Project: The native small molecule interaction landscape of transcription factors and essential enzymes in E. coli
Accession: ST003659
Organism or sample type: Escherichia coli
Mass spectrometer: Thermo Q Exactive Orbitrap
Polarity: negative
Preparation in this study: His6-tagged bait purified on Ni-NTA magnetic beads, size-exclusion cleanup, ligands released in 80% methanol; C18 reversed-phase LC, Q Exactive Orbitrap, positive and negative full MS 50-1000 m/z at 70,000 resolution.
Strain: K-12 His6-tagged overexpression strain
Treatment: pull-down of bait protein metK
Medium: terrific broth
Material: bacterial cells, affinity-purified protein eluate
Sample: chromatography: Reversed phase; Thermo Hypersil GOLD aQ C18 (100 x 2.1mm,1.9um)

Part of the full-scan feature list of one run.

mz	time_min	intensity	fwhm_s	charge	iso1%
242.867	6.48	2.8e4	34	-	-
195.138	6.48	2.6e4	17	-	-
236.105	6.50	1.2e5	6	-	-
125.899	6.50	9.6e4	9	-	-
218.104	6.50	7.0e4	9	-	-
221.154	6.50	6.9e4	6	-	-
241.976	6.50	6.7e4	67	-	-
270.904	6.50	5.2e4	52	-	-
209.154	6.50	4.6e4	12	-	-
334.797	6.50	4.4e4	50	-	-
270.888	6.50	4.0e4	64	-	-
225.149	6.50	3.5e4	35	-	-
339.796	6.50	3.4e4	45	-	-
221.117	6.50	2.7e4	14	-	-
316.847	6.50	2.4e4	22	-	-
180.066	6.50	2.1e4	216	-	-
405.248	6.50	2.1e4	9	-	-
341.233	6.52	5.0e4	14	-	-
337.796	6.52	4.7e4	50	-	-
146.992	6.52	3.4e4	126	-	-
336.795	6.52	2.9e4	31	-	-
143.914	6.52	2.6e4	125	-	-
359.207	6.52	2.5e4	10	-	-
329.233	6.52	2.4e4	22	-	-
240.087	6.52	2.4e4	17	-	-
144.054	6.52	2.1e4	17	-	-
307.140	6.52	1.8e4	7	-	-
295.155	6.54	5.5e4	9	-	-
318.848	6.54	3.2e4	26	-	-
116.962	6.54	3.0e4	17	-	-
170.995	6.56	4.7e4	136	-	-
177.094	6.56	3.0e4	25	-	-
234.157	6.56	2.7e4	211	-	-
285.170	6.56	2.5e4	12	-	-
144.102	6.56	2.2e4	15	-	-
224.027	6.56	2.2e4	27	-	-
269.077	6.56	2.0e4	35	-	-
262.976	6.58	9.1e4	6	-	-
152.985	6.58	2.6e4	75	-	-
145.031	6.58	2.5e4	220	-	-
331.000	6.58	2.5e4	9	-	-
195.029	6.58	2.0e4	11	-	-
344.979	6.60	1.1e5	7	-	-
280.983	6.60	9.7e4	9	-	-
147.083	6.60	5.9e4	35	-	-
397.186	6.60	3.7e4	6	-	-
151.987	6.60	3.5e4	96	-	-
116.894	6.60	3.3e4	52	-	-
311.186	6.60	2.3e4	10	-	-
250.144	6.62	9.6e4	7	-	-
241.038	6.62	7.6e4	25	-	-
411.347	6.62	4.7e4	6	-	-
198.149	6.62	2.5e4	6	-	-
387.202	6.62	2.3e4	89	-	-
271.191	6.64	2.0e4	7	-	-
217.180	6.66	3.6e4	7	-	-
262.852	6.66	2.7e4	34	-	-
279.127	6.69	7.7e4	24	-	-
325.238	6.69	5.1e4	7	-	-
191.055	6.69	4.3e4	211	-	-
235.871	6.69	3.6e4	50	-	-
171.977	6.69	2.5e4	14	-	-
165.058	6.69	2.3e4	64	-	-
314.033	6.69	2.3e4	10	-	-
271.155	6.69	2.3e4	34	-	-
197.154	6.71	5.2e4	14	-	-
301.038	6.71	3.3e4	26	-	-
401.327	6.71	2.4e4	5	-	-
315.254	6.73	4.9e4	10	-	-
399.275	6.73	4.7e4	12	-	-
385.186	6.73	2.8e4	19	-	-
463.291	6.73	2.3e4	14	-	-
122.032	6.73	2.1e4	10	-	-
133.065	6.75	3.3e4	15	-	-
394.975	6.77	4.6e4	11	-	-
123.080	6.77	2.3e4	65	-	-
118.040	6.79	2.2e4	16	-	-
405.213	6.79	2.1e4	10	-	-
383.280	6.81	7.5e4	14	-	-
453.395	6.81	5.2e4	5	-	-
327.254	6.81	5.1e4	7	-	-
311.223	6.81	4.4e4	44	-	-
191.110	6.81	3.8e4	21	-	-
270.215	6.81	3.4e4	31	-	-
358.993	6.81	2.6e4	10	-	-
248.080	6.83	3.8e4	5	-	-
122.068	6.83	2.6e4	5	-	-
177.040	6.85	9.4e4	16	-	-
169.848	6.85	6.8e4	130	-	-
241.180	6.85	4.1e4	89	-	-
145.013	6.85	3.8e4	76	-	-
261.818	6.85	3.5e4	38	-	-
110.023	6.85	2.8e4	192	-	-
349.186	6.85	2.3e4	11	-	-
194.071	6.87	1.0e5	6	-	-
262.818	6.87	7.1e4	77	-	-
426.967	6.87	6.4e4	6	-	-
150.008	6.87	2.9e4	10	-	-
399.762	6.87	2.8e4	10	-	-
144.054	6.87	2.6e4	14	-	-
179.055	6.89	8.4e4	14	-	-
166.043	6.89	5.1e4	15	-	-
387.311	6.89	4.0e4	5	-	-
209.081	6.89	3.1e4	136	-	-
362.744	6.89	2.9e4	26	-	-
350.896	6.91	8.4e4	7	-	-
475.245	6.91	8.1e4	5	-	-
167.850	6.91	5.1e4	89	-	-
185.111	6.91	2.8e4	25	-	-
329.142	6.91	2.7e4	5	-	-
214.070	6.91	2.5e4	274	-	-
212.165	6.93	5.2e4	7	-	-
380.032	6.93	4.2e4	28	-	-
158.045	6.93	4.0e4	80	-	-
227.985	6.93	3.5e4	32	-	-
244.997	6.93	3.5e4	15	-	-
317.037	6.93	3.1e4	5	-	-
231.050	6.93	2.6e4	6	-	-
258.818	6.93	2.6e4	41	-	-
314.938	6.95	7.3e4	6	-	-
161.099	6.95	7.1e4	26	-	-
316.935	6.95	6.8e4	5	-	-
293.124	6.95	3.3e4	50	-	-
163.087	6.95	3.2e4	285	-	-
283.227	6.95	2.6e4	11	-	-
367.285	6.97	5.3e4	29	-	-
225.185	6.97	5.1e4	9	-	-
277.181	6.99	6.5e4	11	-	-
385.296	6.99	4.8e4	11	-	-
112.998	6.99	3.2e4	358	-	-
166.993	6.99	2.9e4	43	-	-
150.055	6.99	2.4e4	20	-	-
495.442	7.01	5.2e4	5	-	-
205.126	7.01	5.1e4	21	-	-
441.322	7.01	4.9e4	7	-	-
149.951	7.01	3.7e4	63	-	-
116.961	7.01	3.4e4	79	-	-
341.124	7.01	2.9e4	15	-	-
295.227	7.01	2.8e4	11	-	-
216.087	7.04	4.9e4	90	-	-
249.149	7.04	4.7e4	9	-	-
298.247	7.04	4.0e4	33	-	-
227.055	7.04	3.4e4	54	-	-
195.029	7.04	2.7e4	9	-	-
261.222	7.04	2.4e4	17	-	-
243.196	7.06	3.0e4	6	-	-
110.023	7.06	2.8e4	12	-	-
127.002	7.06	2.6e4	14	-	-
425.327	7.08	5.6e4	9	-	-
385.187	7.08	3.8e4	22	-	-
194.045	7.10	3.3e4	78	-	-
371.316	7.12	6.9e4	5	-	-
283.137	7.12	6.6e4	5	-	-
369.301	7.12	6.2e4	13	-	-
239.201	7.12	3.6e4	5	-	-
242.066	7.12	3.0e4	7	-	-
387.166	7.12	2.8e4	11	-	-
162.913	7.12	2.5e4	54	-	-
151.057	7.14	6.1e4	32	-	-
234.157	7.14	4.6e4	10	-	-
143.914	7.14	2.9e4	23	-	-
174.048	7.16	4.1e4	39	-	-
261.098	7.16	4.1e4	51	-	-
229.965	7.16	3.0e4	9	-	-
169.069	7.16	2.8e4	29	-	-
127.896	7.18	6.4e4	105	-	-
357.174	7.18	4.1e4	6	-	-
454.051	7.18	4.0e4	12	-	-
156.011	7.18	3.7e4	350	-	-
196.061	7.18	3.4e4	73	-	-
284.974	7.18	2.7e4	15	-	-
212.834	7.20	6.5e4	56	-	-
175.115	7.20	6.0e4	26	-	-
307.140	7.20	3.9e4	33	-	-
138.018	7.20	3.8e4	246	-	-
353.306	7.20	3.7e4	5	-	-
231.050	7.20	3.7e4	6	-	-
257.212	7.20	3.3e4	6	-	-
315.108	7.20	3.2e4	36	-	-
194.988	7.20	3.1e4	24	-	-
297.098	7.20	3.0e4	18	-	-
214.071	7.20	2.8e4	10	-	-
365.233	7.22	9.9e4	5	-	-
199.115	7.22	5.3e4	7	-	-
119.024	7.22	3.6e4	377	-	-
259.819	7.24	5.0e4	81	-	-
197.117	7.24	4.3e4	101	-	-
319.140	7.24	3.9e4	60	-	-
225.149	7.24	3.5e4	32	-	-
397.078	7.24	3.3e4	5	-	-
209.154	7.24	3.2e4	10	-	-
180.066	7.24	3.2e4	29	-	-
500.198	7.26	8.6e4	5	-	-
363.078	7.26	8.2e4	6	-	-
349.130	7.26	7.4e4	8	-	-
409.331	7.26	6.5e4	5	-	-
173.099	7.26	4.9e4	7	-	-
167.037	7.26	3.8e4	12	-	-
300.153	7.26	3.3e4	6	-	-
258.818	7.26	2.9e4	10	-	-
673.419	7.28	1.1e5	8	1	51
245.030	7.28	7.2e4	40	-	-
482.188	7.28	7.1e4	5	-	-
219.142	7.28	6.2e4	23	-	-
260.818	7.28	5.7e4	77	-	-
405.065	7.28	5.4e4	15	-	-
256.819	7.28	4.6e4	70	-	-
311.113	7.28	3.6e4	16	-	-
158.081	7.28	3.2e4	312	-	-
227.004	7.28	2.9e4	24	-	-
311.150	7.30	4.2e4	57	-	-
362.744	7.30	3.8e4	7	-	-
317.070	7.30	3.2e4	18	-	-
695.376	7.30	3.0e4	6	-	-
283.227	7.30	2.8e4	8	-	-
181.841	7.30	2.6e4	8	-	-
303.018	7.32	4.7e4	23	-	-
132.899	7.34	1.1e5	102	-	-
175.075	7.34	1.1e5	5	-	-
205.086	7.34	8.8e4	5	-	-
137.891	7.34	8.4e4	35	-	-
323.169	7.34	8.2e4	6	-	-
214.858	7.34	7.7e4	23	-	-
192.910	7.34	5.8e4	13	-	-
316.779	7.34	5.6e4	25	-	-
413.181	7.34	5.0e4	8	-	-
229.965	7.34	4.4e4	11	-	-
234.157	7.34	3.0e4	8	-	-
201.131	7.34	2.8e4	12	-	-
411.093	7.36	7.6e4	8	-	-
467.373	7.36	5.3e4	12	-	-
174.076	7.38	4.3e4	386	-	-
243.018	7.40	5.1e4	25	-	-
191.055	7.40	3.3e4	11	-	-
235.134	7.40	2.6e4	8	-	-
115.919	7.42	7.8e4	112	-	-
411.347	7.42	5.2e4	5	-	-
163.039	7.42	4.0e4	42	-	-
315.058	7.42	3.4e4	18	-	-
353.160	7.42	2.9e4	14	-	-
214.832	7.44	6.7e4	79	-	-
138.018	7.44	4.8e4	24	-	-
226.072	7.44	3.8e4	17	-	-
214.071	7.44	3.7e4	15	-	-
385.186	7.44	3.7e4	11	-	-
351.220	7.46	1.0e5	5	-	-
169.016	7.46	5.8e4	45	-	-
149.096	7.46	4.9e4	8	-	-
135.080	7.46	4.9e4	45	-	-
183.138	7.46	4.6e4	79	-	-
441.262	7.46	4.2e4	8	-	-
226.006	7.46	3.6e4	50	-	-
169.122	7.46	3.5e4	28	-	-
241.976	7.46	3.4e4	8	-	-
271.191	7.46	3.2e4	13	-	-
166.993	7.46	3.1e4	12	-	-
337.184	7.48	5.9e4	8	-	-
189.131	7.48	5.1e4	24	-	-
149.955	7.48	4.5e4	119	-	-
230.986	7.48	4.0e4	16	-	-
155.946	7.48	3.8e4	8	-	-
223.133	7.50	7.5e4	19	-	-
193.086	7.50	3.5e4	71	-	-
339.290	7.50	3.1e4	17	-	-
167.034	7.52	4.8e4	13	-	-
465.101	7.52	3.8e4	5	-	-
277.180	7.52	3.4e4	10	-	-
136.006	7.54	1.0e5	5	-	-
159.102	7.54	4.2e4	10	-	-
399.990	7.56	9.7e4	6	-	-
409.166	7.56	8.2e4	7	-	-
468.243	7.56	7.6e4	8	-	-
708.454	7.56	6.7e4	6	-	-
673.357	7.56	5.6e4	5	-	-
733.453	7.56	5.4e4	6	-	-
471.074	7.56	4.1e4	5	-	-
359.207	7.56	3.9e4	32	-	-
297.279	7.58	8.4e4	6	-	-
177.091	7.58	4.8e4	84	-	-
499.149	7.58	4.6e4	6	-	-
339.145	7.58	3.4e4	6	-	-
237.113	7.58	3.3e4	13	-	-
219.102	7.60	1.1e5	8	-	-
451.379	7.60	5.6e4	5	-	-
423.260	7.60	4.2e4	12	-	-
273.883	7.60	4.0e4	8	-	-
232.924	7.60	4.0e4	10	-	-
196.884	7.60	3.5e4	14	-	-
431.228	7.60	3.4e4	20	-	-
164.060	7.62	5.8e4	14	-	-
111.019	7.62	3.7e4	8	-	-
471.261	7.64	4.3e4	35	-	-
271.154	7.64	4.0e4	7	-	-
401.327	7.64	3.4e4	10	-	-
247.082	7.66	5.8e4	56	-	-
385.223	7.66	4.5e4	41	-	-
274.138	7.66	4.2e4	11	-	-
391.251	7.66	4.1e4	8	-	-
283.082	7.66	3.9e4	16	-	-
383.171	7.66	3.7e4	14	-	-
439.125	7.68	7.9e4	6	-	-
247.173	7.68	4.5e4	18	-	-
509.420	7.74	6.0e4	13	-	-
343.230	7.76	4.8e4	59	-	-
252.058	7.78	1.0e5	5	-	-
435.260	7.78	6.8e4	44	-	-
453.394	7.78	5.4e4	5	-	-
167.034	7.78	4.5e4	8	-	-
335.171	7.80	9.0e4	103	-	-
498.256	7.80	7.2e4	17	-	-
349.186	7.80	6.4e4	59	-	-
375.024	7.80	6.0e4	14	-	-
158.045	7.80	5.8e4	31	-	-
172.060	7.80	5.5e4	94	-	-
202.071	7.80	4.9e4	123	-	-
405.213	7.80	4.7e4	70	-	-
311.113	7.80	4.5e4	23	-	-
194.045	7.80	4.5e4	22	-	-
205.071	7.80	4.3e4	289	-	-
247.118	7.80	4.2e4	28	-	-
211.060	7.80	4.0e4	12	-	-
209.081	7.80	3.8e4	10	-	-
155.946	7.80	3.8e4	32	-	-
145.013	7.80	3.4e4	10	-	-
301.038	7.80	3.3e4	11	-	-
353.215	7.82	9.9e4	7	-	-
230.945	7.82	5.3e4	62	-	-
417.212	7.82	4.3e4	10	-	-
327.108	7.82	4.1e4	26	-	-
272.122	7.82	3.4e4	8	-	-
325.293	7.84	4.3e4	7	-	-
219.087	7.86	6.7e4	153	-	-
393.213	7.86	5.0e4	7	-	-
144.054	7.86	4.0e4	14	-	-
151.987	7.86	3.8e4	25	-	-
166.039	7.88	9.9e4	13	-	-
240.058	7.88	9.6e4	6	-	-
241.056	7.88	5.9e4	5	-	-
170.118	7.88	5.0e4	34	-	-
247.009	7.90	7.5e4	45	-	-
407.229	7.90	4.6e4	37	-	-
196.061	7.92	5.2e4	53	-	-
261.189	7.92	4.8e4	30	-	-
227.055	7.92	4.7e4	30	-	-
230.986	7.92	4.3e4	22	-	-
246.106	7.92	4.3e4	11	-	-
345.191	7.92	4.1e4	11	-	-
170.995	7.92	3.8e4	7	-	-
241.039	7.94	5.7e4	49	-	-
169.016	7.94	4.6e4	14	-	-
244.997	7.96	7.5e4	28	-	-
345.246	7.96	7.5e4	45	-	-
401.218	7.96	4.6e4	57	-	-
170.045	7.96	4.2e4	6	-	-
137.096	7.96	3.6e4	10	-	-
389.076	7.98	7.3e4	20	-	-
293.124	7.98	5.4e4	53	-	-
475.178	7.98	5.2e4	36	-	-
201.040	7.98	4.9e4	42	-	-
363.203	7.98	4.8e4	29	-	-
265.263	7.98	4.7e4	10	-	-
138.055	7.98	4.5e4	312	-	-
152.985	7.98	4.4e4	11	-	-
107.024	7.98	4.2e4	25	-	-
277.181	8.02	3.4e4	7	-	-
481.426	8.08	9.3e4	10	-	-
317.037	8.08	6.8e4	28	-	-
167.034	8.08	4.4e4	18	-	-
264.160	8.10	5.1e4	7	-	-
265.033	8.10	4.6e4	36	-	-
130.058	8.10	4.1e4	8	-	-
162.055	8.14	4.2e4	336	-	-
551.467	8.16	6.0e4	10	-	-
191.092	8.16	5.7e4	7	-	-
226.072	8.16	5.0e4	32	-	-
399.238	8.16	4.9e4	38	-	-
235.170	8.18	1.1e5	67	-	-
220.146	8.18	7.7e4	36	-	-
232.924	8.18	6.4e4	19	-	-
540.270	8.18	4.9e4	6	-	-
341.233	8.18	4.5e4	10	-	-
341.124	8.20	5.6e4	29	-	-
172.141	8.20	4.0e4	22	-	-
125.096	8.21	4.5e4	108	-	-
272.121	8.21	4.0e4	6	-	-
373.045	8.23	8.8e4	19	-	-
245.139	8.23	4.7e4	7	-	-
158.081	8.23	4.7e4	16	-	-
421.281	8.25	1.0e5	33	-	-
151.075	8.27	9.4e4	73	-	-
125.899	8.29	7.8e4	12	-	-
359.207	8.29	7.5e4	46	-	-
450.222	8.29	7.4e4	13	-	-
132.867	8.29	7.4e4	39	-	-
525.218	8.29	7.4e4	15	-	-
197.117	8.29	5.5e4	32	-	-
339.181	8.29	5.4e4	39	-	-
179.070	8.29	5.3e4	80	-	-
231.123	8.29	5.0e4	30	-	-
361.186	8.29	5.0e4	60	-	-
